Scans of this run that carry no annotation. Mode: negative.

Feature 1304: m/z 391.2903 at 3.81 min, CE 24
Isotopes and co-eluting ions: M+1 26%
strong (>30%): 59.013
medium (5-30%): 233.277 387.420 284.134 65.921 78.011

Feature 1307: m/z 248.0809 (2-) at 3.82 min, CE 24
strong (>30%): 248.081
medium (5-30%): 184.505
weak (<5%): 294.761 344.500 107.396 88.510 184.003 318.976 143.026 144.253 103.158 74.891 77.210 67.792

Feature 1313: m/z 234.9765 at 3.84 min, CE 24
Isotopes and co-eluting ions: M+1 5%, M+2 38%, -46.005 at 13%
strong (>30%): 59.013
medium (5-30%): 191.983
weak (<5%): 207.952

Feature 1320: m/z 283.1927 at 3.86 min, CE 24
strong (>30%): 281.250 283.192 264.196 97.016 239.203
medium (5-30%): 265.180 274.089 69.957 76.968

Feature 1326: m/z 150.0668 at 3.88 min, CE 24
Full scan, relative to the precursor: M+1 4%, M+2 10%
strong (>30%): 65.013 65.997 136.016 92.024 118.899
medium (5-30%): 135.909 94.912 140.887 58.055

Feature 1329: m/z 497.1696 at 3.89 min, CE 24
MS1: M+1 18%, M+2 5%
strong (>30%): 497.164 171.983
medium (5-30%): 145.889 133.008 157.886 343.855 169.886 109.094 69.966

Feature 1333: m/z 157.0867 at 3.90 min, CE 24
strong (>30%): 115.920 157.087
medium (5-30%): 100.933 113.925 59.012 99.925 113.096 116.927 57.974 130.040 97.064 114.933 111.080 130.157

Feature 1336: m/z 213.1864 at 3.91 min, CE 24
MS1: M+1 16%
strong (>30%): 213.186
medium (5-30%): 180.859 78.958 59.012 179.860 211.170 168.921 61.987 157.893 131.149 62.958

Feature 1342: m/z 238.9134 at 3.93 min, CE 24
strong (>30%): 59.013
medium (5-30%): 194.905 116.928 61.987 60.016 238.914 142.925
weak (<5%): 117.928 222.151

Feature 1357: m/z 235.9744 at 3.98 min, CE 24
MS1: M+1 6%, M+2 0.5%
strong (>30%): 59.013
medium (5-30%): 191.984

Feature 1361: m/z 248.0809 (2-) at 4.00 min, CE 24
strong (>30%): 248.081
medium (5-30%): 454.995 221.275 430.494 106.792 177.003 197.787 100.392

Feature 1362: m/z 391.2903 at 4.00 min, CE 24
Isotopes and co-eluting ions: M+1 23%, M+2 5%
strong (>30%): 59.013
medium (5-30%): 275.364 128.230 162.418 387.932 118.554 99.523 119.455 56.430

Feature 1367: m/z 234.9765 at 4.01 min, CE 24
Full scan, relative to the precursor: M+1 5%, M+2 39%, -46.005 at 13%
strong (>30%): 59.013
medium (5-30%): 191.983
weak (<5%): 207.952

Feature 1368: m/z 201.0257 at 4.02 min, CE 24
strong (>30%): 59.013 199.170 116.927
medium (5-30%): 199.134 201.025 159.894 157.035 78.958 174.938 185.930 165.012 66.971

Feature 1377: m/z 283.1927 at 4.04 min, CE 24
strong (>30%): 281.249 283.194 97.016 239.202 264.197
medium (5-30%): 247.032 50.079

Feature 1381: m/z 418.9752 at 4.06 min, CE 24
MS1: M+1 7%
strong (>30%): 157.018 300.901 289.743 131.017 306.296 117.069 269.097

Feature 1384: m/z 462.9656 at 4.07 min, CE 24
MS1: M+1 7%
strong (>30%): 135.045 351.173 59.045 59.926

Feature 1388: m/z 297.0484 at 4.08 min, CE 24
strong (>30%): 297.049 295.137
medium (5-30%): 281.016 231.055 68.038 102.866 60.955 235.017 72.072 54.950 198.086

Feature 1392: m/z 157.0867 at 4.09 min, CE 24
strong (>30%): 115.920 157.087 100.932
medium (5-30%): 113.925 59.012 116.927 99.925 57.974 139.076 113.096 114.933 98.938 96.926 119.998

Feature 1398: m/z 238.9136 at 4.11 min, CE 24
strong (>30%): 59.013
medium (5-30%): 194.905 116.928 61.987 238.913 195.906 60.016 209.949 142.923
weak (<5%): 117.928

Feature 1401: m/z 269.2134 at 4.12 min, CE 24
strong (>30%): 59.013 267.235
medium (5-30%): 156.062 66.089 146.049 166.993 63.955

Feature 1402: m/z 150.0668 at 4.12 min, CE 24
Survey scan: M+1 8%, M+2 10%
strong (>30%): 65.997 65.013 118.899 150.066
medium (5-30%): 105.070 80.049 131.971 133.077 108.131 67.029

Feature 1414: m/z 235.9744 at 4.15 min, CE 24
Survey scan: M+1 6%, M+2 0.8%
strong (>30%): 59.013
medium (5-30%): 191.984

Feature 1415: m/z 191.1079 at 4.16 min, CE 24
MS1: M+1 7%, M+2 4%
strong (>30%): 191.108
medium (5-30%): 59.013 160.976 162.893 146.898 132.056 134.148 146.073 161.895 129.041

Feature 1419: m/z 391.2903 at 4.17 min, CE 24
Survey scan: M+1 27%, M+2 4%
strong (>30%): 59.013
medium (5-30%): 336.737 327.895 92.075 63.906

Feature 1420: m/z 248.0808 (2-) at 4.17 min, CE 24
strong (>30%): 248.081
medium (5-30%): 237.680 157.230 423.493 141.017 91.271 85.331 104.960 77.825 68.788 51.813 54.330 51.338

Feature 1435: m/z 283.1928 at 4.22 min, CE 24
strong (>30%): 281.250 283.193 97.016
medium (5-30%): 264.195 239.203 59.012 65.949

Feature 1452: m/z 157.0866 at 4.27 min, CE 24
strong (>30%): 115.920 157.086 100.933
medium (5-30%): 113.925 59.012 116.927 113.096 99.925 57.974 155.071
weak (<5%): 98.938 72.992 57.033

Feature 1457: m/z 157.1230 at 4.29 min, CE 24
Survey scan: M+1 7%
strong (>30%): 157.123 115.920
medium (5-30%): 100.932 59.012 113.925 116.927 99.925 113.096 114.933
weak (<5%): 155.071 57.974

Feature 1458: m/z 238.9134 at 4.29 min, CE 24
strong (>30%): 223.029
medium (5-30%): 59.013 224.029 116.927
weak (<5%): 194.906 91.021

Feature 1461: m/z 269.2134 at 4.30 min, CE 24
strong (>30%): 269.213 59.013
medium (5-30%): 267.235 237.873 225.186 161.188 57.055

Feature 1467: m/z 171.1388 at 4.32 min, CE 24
strong (>30%): 171.139
medium (5-30%): 127.112 89.023 73.936 169.123 127.075 65.969 79.005

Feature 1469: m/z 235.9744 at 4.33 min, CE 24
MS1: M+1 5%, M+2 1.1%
strong (>30%): 59.013
medium (5-30%): 191.983

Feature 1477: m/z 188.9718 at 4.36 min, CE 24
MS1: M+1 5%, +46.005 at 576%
strong (>30%): 160.977 59.012 159.015
medium (5-30%): 188.971 160.892 159.894 161.012 145.899 61.987 156.202 50.012

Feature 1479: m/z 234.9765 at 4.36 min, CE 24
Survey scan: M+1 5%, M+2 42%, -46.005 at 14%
strong (>30%): 59.013
medium (5-30%): 191.984
weak (<5%): 207.952

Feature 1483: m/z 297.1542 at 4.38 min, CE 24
strong (>30%): 297.155
medium (5-30%): 295.139

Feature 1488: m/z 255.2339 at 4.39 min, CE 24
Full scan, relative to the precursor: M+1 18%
strong (>30%): 255.233
weak (<5%): 253.218

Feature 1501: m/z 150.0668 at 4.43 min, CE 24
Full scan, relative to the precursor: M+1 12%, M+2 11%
strong (>30%): 65.997 65.013 92.024 118.899 150.066 136.015 82.060 133.075
medium (5-30%): 88.035

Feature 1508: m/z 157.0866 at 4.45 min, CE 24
strong (>30%): 115.920 157.087
medium (5-30%): 100.933 59.012 113.925 116.927 113.096 99.924 98.938 57.974 114.933
weak (<5%): 139.076

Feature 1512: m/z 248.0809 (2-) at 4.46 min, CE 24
strong (>30%): 248.080
medium (5-30%): 323.342 303.787 268.344 100.387 244.141 55.099 95.521 66.927 93.315 69.421 63.428 54.539

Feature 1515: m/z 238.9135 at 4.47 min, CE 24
strong (>30%): 59.013 223.028
medium (5-30%): 194.906 116.928 61.987 238.913 224.029 236.972 60.016
weak (<5%): 91.874 143.897

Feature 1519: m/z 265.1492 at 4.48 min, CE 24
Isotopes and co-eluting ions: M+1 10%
strong (>30%): 265.149
medium (5-30%): 150.929 96.055 85.048

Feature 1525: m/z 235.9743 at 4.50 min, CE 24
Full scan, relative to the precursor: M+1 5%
strong (>30%): 59.013
medium (5-30%): 191.984

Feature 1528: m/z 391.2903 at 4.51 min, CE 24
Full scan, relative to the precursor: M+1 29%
strong (>30%): 59.012
medium (5-30%): 301.900 301.533 77.686 79.793 70.424 52.131 61.870 52.845 56.054

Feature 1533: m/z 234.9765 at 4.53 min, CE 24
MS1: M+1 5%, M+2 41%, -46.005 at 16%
strong (>30%): 59.013
medium (5-30%): 191.983
weak (<5%): 207.952

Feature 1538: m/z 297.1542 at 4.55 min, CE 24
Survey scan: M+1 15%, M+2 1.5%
strong (>30%): 297.154
weak (<5%): 92.074

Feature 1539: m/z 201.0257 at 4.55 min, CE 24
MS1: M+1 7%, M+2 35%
strong (>30%): 59.013 199.170 116.927 201.026
medium (5-30%): 199.134 159.893 199.154 157.035 99.925 158.893

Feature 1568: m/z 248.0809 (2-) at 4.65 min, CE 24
strong (>30%): 248.080
medium (5-30%): 489.300 59.013 254.200 125.522 210.303 76.569 58.358

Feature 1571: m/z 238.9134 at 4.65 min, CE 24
strong (>30%): 59.013
medium (5-30%): 194.906 223.029 116.928 61.987 238.913 195.905 209.948 142.924 60.016 220.902 166.102 121.110

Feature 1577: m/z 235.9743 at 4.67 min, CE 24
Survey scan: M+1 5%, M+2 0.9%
strong (>30%): 59.013
medium (5-30%): 191.984

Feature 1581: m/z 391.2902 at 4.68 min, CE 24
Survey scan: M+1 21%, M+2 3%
strong (>30%): 59.013
medium (5-30%): 298.351 285.708 113.992

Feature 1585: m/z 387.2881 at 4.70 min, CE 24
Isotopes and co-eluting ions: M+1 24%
strong (>30%): 102.055 274.913 101.019 220.198 62.081

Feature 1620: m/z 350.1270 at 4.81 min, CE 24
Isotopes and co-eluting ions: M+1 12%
strong (>30%): 265.149
medium (5-30%): 266.152 61.987 350.124
weak (<5%): 343.923

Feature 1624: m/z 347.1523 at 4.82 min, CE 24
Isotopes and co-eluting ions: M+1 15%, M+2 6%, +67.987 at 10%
strong (>30%): 265.149
medium (5-30%): 266.151
weak (<5%): 92.074 265.177

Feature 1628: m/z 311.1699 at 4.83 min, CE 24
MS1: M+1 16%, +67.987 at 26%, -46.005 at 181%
strong (>30%): 311.170 309.155
medium (5-30%): 299.729 254.061 86.113 59.928 78.875

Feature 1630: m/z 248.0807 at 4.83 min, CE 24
strong (>30%): 248.080 61.987
medium (5-30%): 231.029 184.004 89.886 56.912

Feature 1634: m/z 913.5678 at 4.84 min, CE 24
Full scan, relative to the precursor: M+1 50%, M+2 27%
strong (>30%): 265.149
medium (5-30%): 266.152

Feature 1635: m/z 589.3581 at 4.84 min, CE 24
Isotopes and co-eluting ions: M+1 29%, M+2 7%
strong (>30%): 265.149
medium (5-30%): 266.152

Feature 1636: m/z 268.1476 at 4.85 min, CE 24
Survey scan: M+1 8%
strong (>30%): 266.152
medium (5-30%): 96.959 268.148 98.955

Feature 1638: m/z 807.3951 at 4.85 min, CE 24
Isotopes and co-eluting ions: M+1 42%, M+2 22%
strong (>30%): 265.149
medium (5-30%): 266.153 158.975 365.072 92.078 92.072 773.061 519.956
weak (<5%): 627.352 238.035 164.069

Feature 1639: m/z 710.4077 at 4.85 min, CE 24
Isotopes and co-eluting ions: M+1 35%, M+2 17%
strong (>30%): 265.148
medium (5-30%): 266.151 92.072 92.077 531.414 625.159 253.213 466.858 604.365 202.104 98.036

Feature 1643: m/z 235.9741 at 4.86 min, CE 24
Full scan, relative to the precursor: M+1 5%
strong (>30%): 59.013
medium (5-30%): 191.983

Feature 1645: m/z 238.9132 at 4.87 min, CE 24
strong (>30%): 59.013 194.906 116.928
medium (5-30%): 238.914 223.028 142.924 60.016 195.906 61.987 208.764 220.903

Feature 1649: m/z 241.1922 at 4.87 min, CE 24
strong (>30%): 59.012 116.927 223.029 61.987 239.201 223.781
medium (5-30%): 78.968 68.075

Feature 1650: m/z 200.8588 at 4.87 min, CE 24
strong (>30%): 59.013 200.859 199.170 116.928 99.925 199.134
medium (5-30%): 156.895 159.894 61.987 127.006 149.972 157.035

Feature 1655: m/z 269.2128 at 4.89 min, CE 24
strong (>30%): 267.144 269.213
medium (5-30%): 59.012 98.955 236.872 98.964
weak (<5%): 267.235 237.871 222.885

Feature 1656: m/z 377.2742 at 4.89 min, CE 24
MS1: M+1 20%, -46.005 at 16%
strong (>30%): 214.050 265.147 274.997 123.141 148.140 69.084

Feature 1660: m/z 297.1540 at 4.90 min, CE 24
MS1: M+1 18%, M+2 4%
strong (>30%): 297.154
weak (<5%): 183.012

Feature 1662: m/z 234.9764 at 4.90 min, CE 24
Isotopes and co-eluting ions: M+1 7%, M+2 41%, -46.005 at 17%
strong (>30%): 59.013
medium (5-30%): 191.983

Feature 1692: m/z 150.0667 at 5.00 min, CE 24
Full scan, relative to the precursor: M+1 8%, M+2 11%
strong (>30%): 65.013 65.997 118.899 136.016 150.066 109.040 92.024
medium (5-30%): 66.986 107.050 80.049

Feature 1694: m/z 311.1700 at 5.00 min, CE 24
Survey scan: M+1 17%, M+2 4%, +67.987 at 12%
strong (>30%): 311.170
medium (5-30%): 309.153 94.990
weak (<5%): 61.026 54.911

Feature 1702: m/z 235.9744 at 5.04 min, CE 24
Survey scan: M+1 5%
strong (>30%): 59.013
weak (<5%): 191.983

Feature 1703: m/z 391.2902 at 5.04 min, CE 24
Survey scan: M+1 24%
strong (>30%): 59.013
medium (5-30%): 207.742 101.874

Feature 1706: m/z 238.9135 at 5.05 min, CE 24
strong (>30%): 59.013 194.906
medium (5-30%): 116.928 61.987 223.029 238.913 60.016 142.924 222.149 209.947 195.905 97.015 85.901

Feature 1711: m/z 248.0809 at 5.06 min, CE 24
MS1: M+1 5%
strong (>30%): 248.081
medium (5-30%): 59.012 126.087 221.908 239.780 54.009

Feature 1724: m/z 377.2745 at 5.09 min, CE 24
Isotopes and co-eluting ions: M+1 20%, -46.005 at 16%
strong (>30%): 240.844 92.874 65.626 83.821 66.881 52.111 50.729 60.380

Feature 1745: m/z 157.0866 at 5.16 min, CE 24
strong (>30%): 115.920 157.086 100.932
medium (5-30%): 113.925 116.928 59.012 113.096 99.925
weak (<5%): 98.938 114.948 57.974

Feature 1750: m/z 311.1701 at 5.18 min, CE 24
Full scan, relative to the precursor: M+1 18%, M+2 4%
strong (>30%): 311.170
weak (<5%): 309.175 308.190 61.987 59.012

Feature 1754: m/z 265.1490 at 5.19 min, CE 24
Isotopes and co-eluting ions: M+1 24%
strong (>30%): 265.148
medium (5-30%): 97.698 107.857 152.089 56.303

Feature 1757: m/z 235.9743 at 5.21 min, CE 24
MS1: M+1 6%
strong (>30%): 59.013
medium (5-30%): 191.983
weak (<5%): 207.953

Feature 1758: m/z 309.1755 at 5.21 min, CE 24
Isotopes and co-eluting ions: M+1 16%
strong (>30%): 309.177
medium (5-30%): 249.030 84.629 74.221 73.132 51.309 157.061 96.499 61.472

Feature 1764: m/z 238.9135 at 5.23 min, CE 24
strong (>30%): 59.013
medium (5-30%): 194.905 61.987 116.928 142.924 238.913 209.949 223.029 145.066 177.838 83.885

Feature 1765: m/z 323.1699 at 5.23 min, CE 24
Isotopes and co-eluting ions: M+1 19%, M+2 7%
strong (>30%): 323.171
medium (5-30%): 90.944 283.875 54.070 92.118

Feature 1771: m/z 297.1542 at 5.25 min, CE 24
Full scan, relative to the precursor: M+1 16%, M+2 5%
strong (>30%): 297.154
weak (<5%): 249.057 66.011

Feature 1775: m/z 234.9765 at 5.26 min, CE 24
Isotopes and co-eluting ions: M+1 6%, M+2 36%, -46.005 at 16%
strong (>30%): 59.013
medium (5-30%): 191.983

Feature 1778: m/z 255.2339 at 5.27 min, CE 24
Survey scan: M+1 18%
strong (>30%): 255.233
weak (<5%): 253.218

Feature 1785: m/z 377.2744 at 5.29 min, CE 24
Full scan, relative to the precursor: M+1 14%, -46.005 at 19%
strong (>30%): 242.764 134.113 92.074 277.169 118.020 137.001 68.091

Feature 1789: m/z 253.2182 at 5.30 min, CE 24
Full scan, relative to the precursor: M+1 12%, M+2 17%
strong (>30%): 253.218
medium (5-30%): 218.617 112.423 110.360 240.482 94.520 67.202 160.239 244.391 117.699 114.628 53.932 55.405 50.415

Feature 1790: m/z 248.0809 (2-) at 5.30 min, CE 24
strong (>30%): 248.081
medium (5-30%): 346.584 59.013 184.000 130.868 107.529 96.168 65.991 65.481

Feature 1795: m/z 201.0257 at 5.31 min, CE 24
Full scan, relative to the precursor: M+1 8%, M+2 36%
strong (>30%): 199.170 116.928 59.013 199.134
medium (5-30%): 201.025 159.893 99.925 76.065 59.044

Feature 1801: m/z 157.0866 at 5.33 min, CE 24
strong (>30%): 115.920 157.087
medium (5-30%): 100.932 113.925 59.012 113.096 57.974 98.938 116.927 114.933
weak (<5%): 89.023 66.959

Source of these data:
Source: Homo sapiens
Mass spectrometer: Thermo Q Exactive Orbitrap
Run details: strain: K562; material: cultured cells; genotype: IFITM3 overexpression; group: K562 Oe-IFITM3; chromatography: Reversed phase; ACQUITY UPLC HSS T3 (150 x 2.1mm,1.8um)
Dataset: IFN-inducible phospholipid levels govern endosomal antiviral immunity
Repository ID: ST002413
